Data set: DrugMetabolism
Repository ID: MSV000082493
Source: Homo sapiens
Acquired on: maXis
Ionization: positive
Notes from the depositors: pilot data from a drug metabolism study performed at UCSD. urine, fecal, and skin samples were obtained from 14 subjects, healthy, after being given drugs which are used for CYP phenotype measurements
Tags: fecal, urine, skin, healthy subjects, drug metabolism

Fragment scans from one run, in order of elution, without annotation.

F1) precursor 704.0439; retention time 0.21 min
mz_array <- c(644.0098, 645.0135, 644.9497, 572.8592, 474.8210, 214.9165, 624.8467, 86.0974, 334.9162, 294.9419, 233.9287, 188.9230, 220.9340, 602.0283, 414.8869, 569.8566, 562.8193, 541.9384, 685.9602, 90.9752, 444.8996, 590.8789, 603.0298, 352.9164, 476.8777, 674.8971, 204.9653, 346.9127)
intensity_array <- c(100, 18, 6, 6, 6, 5, 4, 4, 4, 4, 4, 3, 3, 3, 3, 3, 3, 3, 3, 3, 3, 3, 3, 3, 3, 3, 3, 3)

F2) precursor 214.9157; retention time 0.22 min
mz_array <- c(80.9475, 90.9753, 84.9579, 158.9589, 170.9233, 158.9182)
intensity_array <- c(100, 35, 9, 8, 6, 5)

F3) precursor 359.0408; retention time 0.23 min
mz_array <- c(359.0413, 269.0463, 287.0609, 315.0519, 96.9207, 199.9821, 301.0311, 204.0201, 255.0278, 80.9497, 106.9466, 112.8958, 226.0056, 238.8539, 224.8664, 257.0457, 205.0273, 178.0050, 313.0326, 287.0327, 311.2096, 191.0333, 98.9155, 160.0326, 204.0845, 225.0196, 244.7764, 134.0179)
intensity_array <- c(100, 19, 9, 6, 6, 5, 5, 4, 4, 3, 3, 3, 2, 2, 2, 2, 2, 2, 2, 2, 2, 2, 2, 2, 2, 2, 2, 1)

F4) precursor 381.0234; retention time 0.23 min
mz_array <- c(203.0504, 381.0255, 80.9464, 323.0168, 200.8574, 138.9033, 198.8574, 199.9917, 208.8904, 191.0423, 112.8939, 207.0105, 254.8127, 204.0508, 315.9651, 292.0881, 196.8683, 245.0802, 261.0977, 170.8545, 320.7751, 316.7809, 98.9177, 164.9294, 260.8294, 256.8160, 279.9716, 294.9927)
intensity_array <- c(100, 50, 18, 10, 9, 9, 9, 9, 8, 6, 6, 6, 5, 5, 4, 4, 3, 3, 3, 3, 3, 3, 3, 3, 3, 2, 2, 2)

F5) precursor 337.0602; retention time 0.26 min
mz_array <- c(337.0614, 279.0554, 204.0241, 233.0495, 203.0734, 247.0603, 217.0547, 132.0032, 175.0427, 221.0885, 146.0175, 293.0670, 280.0551, 235.0603, 205.0291, 162.0457, 261.0459, 189.0571, 178.0074, 291.0556, 203.0514, 204.0746, 190.0126, 80.9461, 221.0508, 311.0783, 219.0291, 160.0332)
intensity_array <- c(100, 11, 8, 5, 4, 3, 3, 3, 2, 2, 2, 2, 2, 1, 1, 1, 1, 1, 1, 1, 1, 1, 1, 1, 1, 1, 1, 1)

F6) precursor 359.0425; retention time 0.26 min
mz_array <- c(359.0419, 269.0468, 301.0362, 199.9895, 204.0237, 255.0298, 270.0510, 313.0403, 257.0441, 315.0512, 146.0159, 297.9868, 287.0506, 189.0601, 176.9990, 302.0462, 130.9965, 179.9952, 132.0004, 295.8351, 126.9677, 118.0841, 144.9823, 145.0079, 178.0083, 181.0545, 203.0378, 244.8953)
intensity_array <- c(100, 22, 8, 8, 4, 3, 3, 3, 3, 2, 1, 1, 1, 1, 1, 1, 1, 1, 1, 1, 1, 1, 1, 1, 1, 1, 1, 1)

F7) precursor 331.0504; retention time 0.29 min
mz_array <- c(331.0520, 287.0533, 305.0668, 225.0523, 243.0693, 261.0786, 269.0351, 288.0590, 146.0007, 181.0606, 285.9669, 289.0510, 201.0502, 186.0022, 216.9185, 203.0223, 179.0577, 279.0856, 296.9389, 262.0916, 287.1048, 241.0450, 280.0811, 251.0292, 252.1304, 125.1066, 166.9584, 183.0502)
intensity_array <- c(100, 25, 23, 18, 11, 10, 8, 7, 6, 6, 6, 6, 5, 5, 4, 4, 4, 4, 4, 4, 4, 4, 4, 4, 4, 4, 4, 4)

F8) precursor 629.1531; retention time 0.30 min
mz_array <- c(337.0602, 338.0615, 315.0781, 629.1484, 203.0504, 203.0771, 339.0676, 279.0542, 333.0525, 337.1301, 476.9358, 412.9726, 454.9737)
intensity_array <- c(100, 12, 11, 5, 2, 2, 2, 2, 1, 1, 1, 1, 1)

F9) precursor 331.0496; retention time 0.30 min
mz_array <- c(331.0511, 305.0645, 287.0547, 243.0620, 269.0394, 181.0634, 96.9195, 225.0562, 261.0730, 150.9719, 329.0222, 166.0037, 245.0277, 288.0173, 306.0708, 125.9877, 180.8933, 203.0499, 211.1044, 215.0695, 244.0074, 273.0525, 229.9036, 231.0594, 126.0662, 180.0125, 190.0322, 109.9904)
intensity_array <- c(100, 20, 18, 16, 10, 8, 8, 6, 5, 5, 5, 4, 4, 4, 4, 4, 4, 4, 4, 4, 4, 3, 3, 3, 3, 3, 3, 3)

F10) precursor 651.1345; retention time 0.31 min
mz_array <- c(315.0776, 359.0424, 651.1356, 360.0456, 316.0812, 269.0503, 403.0049, 337.0577, 203.0564, 579.0256, 500.9746, 255.0347, 438.9836, 422.0374, 182.0367, 472.9840, 316.0327, 442.2039, 342.0352, 577.3662, 470.9265, 381.0211, 474.6901, 356.0550, 185.0259, 404.0092, 156.0753, 336.8792)
intensity_array <- c(100, 61, 30, 11, 9, 5, 4, 3, 2, 2, 2, 2, 2, 2, 2, 2, 2, 2, 1, 1, 1, 1, 1, 1, 1, 1, 1, 1)

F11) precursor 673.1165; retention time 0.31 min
mz_array <- c(673.1146, 315.0782, 337.0615, 381.0228, 338.0609, 460.9696, 316.0869, 331.0486, 375.0074, 382.0273, 359.0502, 314.3480, 219.0337, 403.0088, 353.0394, 454.9648, 279.0531, 496.9458, 670.1071, 418.9869, 494.9720, 634.9728, 671.0832, 455.9578, 459.9686, 152.0318, 413.9679, 169.0553)
intensity_array <- c(100, 39, 34, 28, 9, 7, 6, 5, 5, 4, 4, 4, 4, 4, 3, 3, 3, 3, 2, 2, 2, 2, 2, 2, 2, 2, 2, 2)

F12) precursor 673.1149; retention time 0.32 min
mz_array <- c(673.1174, 337.0598, 315.0777, 381.0210, 338.0656, 359.0465, 203.0487, 454.9476, 219.0224, 564.0449, 419.9772, 375.0144, 492.9255, 316.0483, 444.9160, 247.0866, 463.9649, 382.0371, 316.0821, 396.9815, 150.9725, 383.0295, 160.0580, 291.1073, 292.7056, 453.9907, 337.1656, 495.9751)
intensity_array <- c(100, 64, 57, 57, 29, 13, 11, 11, 9, 9, 9, 7, 7, 6, 6, 5, 5, 5, 5, 5, 4, 4, 4, 4, 4, 4, 4, 4)

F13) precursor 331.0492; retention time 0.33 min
mz_array <- c(331.0509, 287.0512, 305.0659, 269.0456, 288.0576, 164.9224, 261.0746, 185.0235, 182.0051, 154.0459, 199.8925, 247.0440, 225.0489, 209.0251, 98.9187, 215.0147, 212.9898, 304.9045, 162.0454, 296.9963, 277.0666, 151.0338, 294.9166, 215.9840, 243.0599, 143.0300, 219.0837, 279.0849)
intensity_array <- c(100, 22, 9, 8, 8, 6, 6, 3, 3, 3, 3, 3, 3, 3, 3, 3, 2, 2, 2, 2, 2, 2, 2, 2, 2, 2, 2, 2)

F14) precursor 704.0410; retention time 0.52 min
mz_array <- c(644.0095, 645.0077, 292.0781, 643.9073, 490.9211, 290.7400, 86.0942, 644.0965, 418.9707, 526.0563, 649.5782, 574.8862, 672.0538, 448.8469, 602.0394, 294.0781, 643.0171)
intensity_array <- c(100, 21, 11, 7, 7, 6, 6, 6, 6, 6, 5, 5, 4, 4, 4, 4, 4)

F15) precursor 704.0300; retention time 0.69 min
mz_array <- c(644.0112, 645.0163, 553.7877, 562.0046, 560.7681, 83.0224, 210.0441, 521.4978, 400.7724, 566.9477, 645.1490, 640.9550, 575.0330, 635.1747, 211.0508, 449.9541, 571.9523, 213.1635, 605.8771, 258.8404, 582.0062, 510.0803, 578.6813, 649.9906, 645.1921)
intensity_array <- c(100, 29, 7, 7, 5, 5, 5, 5, 4, 4, 4, 4, 4, 4, 4, 4, 4, 3, 3, 3, 3, 3, 3, 3, 3)

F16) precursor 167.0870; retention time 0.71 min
mz_array <- c(120.0789, 121.0835, 84.9588, 149.0586, 131.0489, 102.9689, 167.0870, 122.0843, 103.0535, 119.9055, 141.0898)
intensity_array <- c(100, 14, 5, 4, 3, 2, 2, 1, 1, 1, 1)

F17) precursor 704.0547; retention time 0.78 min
mz_array <- c(644.0103, 645.0086, 645.0485, 408.8577, 569.9340, 599.6393, 600.8541, 645.7968, 456.8106, 617.8474, 83.0212, 214.9187, 609.4313, 662.8540, 616.3429, 641.8195, 350.9434, 514.8920, 378.8762, 466.7938, 579.8145, 624.9267)
intensity_array <- c(100, 16, 10, 5, 4, 4, 4, 4, 3, 3, 3, 3, 3, 2, 2, 2, 2, 2, 2, 2, 2, 2)

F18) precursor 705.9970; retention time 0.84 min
mz_array <- c(644.0131, 645.0120, 646.0143, 599.4278, 406.3262, 410.8266, 541.8223, 350.9008, 449.8854, 566.6962, 206.8989, 644.9535, 441.0006, 660.9089, 668.6766, 527.7779, 544.7315, 524.8820, 647.0330, 643.8998)
intensity_array <- c(100, 25, 12, 5, 4, 4, 4, 3, 3, 3, 3, 3, 3, 2, 2, 2, 2, 2, 2, 2)

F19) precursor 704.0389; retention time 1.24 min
mz_array <- c(644.0140, 645.0204, 566.8177, 278.9717, 646.0062, 559.8769, 592.7315, 666.9423, 430.8525, 599.1124, 642.7104, 643.8750, 574.7919, 637.5372, 554.6854, 579.9067, 602.0286, 542.0099, 575.8503, 669.8781, 662.0379, 498.8454, 526.7890, 499.8148)
intensity_array <- c(100, 15, 3, 3, 3, 2, 2, 2, 2, 2, 2, 2, 2, 2, 2, 2, 2, 2, 2, 2, 2, 1, 1, 1)

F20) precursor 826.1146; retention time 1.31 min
mz_array <- c(622.0291, 188.0693, 205.0916, 623.0315, 540.0002, 644.0134, 403.9691, 430.9070, 644.9977, 718.0409, 544.0626, 621.9417, 146.0608, 393.9699, 759.1166, 737.2780, 767.0040, 469.1220, 475.9799, 755.8647, 706.0884, 744.5932, 612.0061, 540.9269, 622.6272, 623.9721, 712.1755)
intensity_array <- c(100, 32, 21, 20, 14, 8, 8, 7, 7, 7, 6, 6, 6, 6, 6, 6, 6, 6, 5, 5, 5, 5, 4, 4, 3, 3, 3)

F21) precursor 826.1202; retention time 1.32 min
mz_array <- c(622.0271, 623.0212, 188.0717, 205.0983, 413.9777, 211.0975, 355.0354, 249.0689, 540.0165, 204.0545, 464.9718, 669.0264, 203.0507, 621.8559, 146.0575, 812.0151, 764.9819, 206.0964, 558.0266, 608.8227, 622.2074, 428.9692, 620.8591, 597.6240, 623.6662, 541.0056, 617.0644, 766.9169)
intensity_array <- c(100, 16, 13, 13, 6, 5, 5, 5, 4, 4, 4, 4, 4, 4, 4, 4, 4, 4, 3, 3, 3, 3, 3, 3, 2, 2, 2, 2)

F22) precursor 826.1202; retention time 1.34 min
mz_array <- c(622.0276, 623.0258, 205.0933, 188.0746, 629.0341, 206.0994, 621.9737, 189.0834, 334.9952, 539.9177, 644.0067, 771.0432, 628.7650, 211.0865, 763.9933, 753.0291, 671.9602, 169.9875, 205.0727, 700.9406, 652.2878, 826.1254, 624.0336, 701.0724, 823.1920, 809.9332, 268.0707)
intensity_array <- c(100, 35, 32, 26, 9, 9, 9, 8, 8, 8, 8, 7, 7, 7, 6, 6, 5, 5, 5, 5, 4, 4, 4, 4, 4, 4, 3)

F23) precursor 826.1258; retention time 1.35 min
mz_array <- c(622.0282, 205.0979, 188.0703, 623.0441, 626.2939, 206.1047, 203.0536, 227.0689, 761.0457, 161.1078, 207.1019, 616.7935, 621.9684, 455.0389, 599.0565, 187.0835, 738.1612, 615.8535, 624.0464, 707.2640, 699.0031, 644.0535, 656.7430, 469.0289, 621.8030, 650.8528, 768.3555, 706.9156)
intensity_array <- c(100, 38, 34, 20, 6, 5, 4, 4, 4, 4, 4, 4, 4, 4, 4, 3, 3, 3, 3, 3, 3, 3, 3, 3, 3, 3, 3, 2)

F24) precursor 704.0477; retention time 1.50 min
mz_array <- c(644.0099, 645.0168, 644.1682, 632.7084, 80.9481, 388.8146, 645.5178, 643.9461, 84.9120, 644.0953, 540.8826, 597.8236, 570.8115, 684.8070, 644.9570, 484.0080, 533.9434, 583.0984, 499.8503, 645.3818, 249.0561, 645.7007)
intensity_array <- c(100, 18, 5, 4, 4, 4, 3, 3, 3, 3, 3, 3, 2, 2, 2, 2, 2, 2, 2, 2, 2, 2)

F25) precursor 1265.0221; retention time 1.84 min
mz_array <- c(644.0120, 645.0046, 1100.5228, 784.7781, 1102.6035, 743.7417, 644.0898, 767.9301, 1198.4269, 1143.5421)
intensity_array <- c(100, 19, 12, 12, 11, 10, 7, 7, 6, 5)

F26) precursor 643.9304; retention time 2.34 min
mz_array <- c(375.9698, 614.2399, 494.9385, 359.8640, 232.9883, 612.8221, 430.9235, 485.8896, 540.7956, 530.6678, 433.2280, 491.8348, 495.8374, 524.8631, 544.8633, 572.8188, 216.8756, 540.8757)
intensity_array <- c(100, 86, 84, 74, 70, 70, 63, 58, 58, 53, 51, 49, 46, 46, 46, 46, 42, 42)

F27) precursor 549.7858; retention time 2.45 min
mz_array <- c(549.7888, 110.0702, 324.1486, 296.1493, 159.0905, 200.0909, 202.1281, 341.1943, 486.8961, 170.0832, 288.1998, 440.9516, 111.0703, 375.8210, 406.9691, 173.1248, 294.0091, 298.1886, 293.0193, 464.2298, 541.2794, 316.1319, 366.9815, 442.2198, 320.8379, 170.0570, 403.1531, 488.3210)
intensity_array <- c(100, 23, 8, 7, 7, 3, 3, 3, 3, 3, 3, 3, 3, 3, 3, 3, 3, 3, 3, 3, 3, 2, 2, 2, 2, 2, 2, 2)

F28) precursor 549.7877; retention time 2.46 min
mz_array <- c(549.7863, 110.0701, 324.1435, 296.1467, 175.1169, 293.0162, 159.0867, 138.0664, 375.1510, 284.1666, 453.1847, 294.9827, 288.1994, 382.9333, 361.1703, 195.0849, 299.1013, 235.1040, 279.1253, 357.1392, 225.0968, 281.0837, 540.7821, 173.1239, 272.1719, 314.9911, 216.0966, 377.7708)
intensity_array <- c(100, 20, 10, 6, 6, 5, 4, 3, 3, 3, 3, 3, 3, 3, 3, 2, 2, 2, 2, 2, 2, 2, 2, 2, 2, 2, 2, 2)

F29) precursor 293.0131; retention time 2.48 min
mz_array <- c(220.9091, 135.0040, 214.0554, 142.0496, 160.0535, 228.9163, 216.1231, 245.9600)
intensity_array <- c(100, 98, 93, 74, 67, 67, 50, 45)

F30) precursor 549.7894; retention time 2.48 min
mz_array <- c(549.7888, 296.1531, 110.0720, 271.1767, 251.1268, 453.1964, 525.2088, 254.1511, 285.8887, 329.9065, 338.1129, 165.0686, 288.8867, 384.9421, 219.0142, 325.1491, 462.7888, 288.2008, 199.1739, 489.4926, 512.0339, 530.5040, 279.1618, 289.2005, 324.1342, 396.0202, 86.0932, 149.0160)
intensity_array <- c(100, 19, 12, 10, 9, 9, 8, 7, 7, 7, 7, 6, 6, 6, 6, 6, 6, 6, 5, 5, 5, 5, 5, 5, 5, 5, 5, 5)
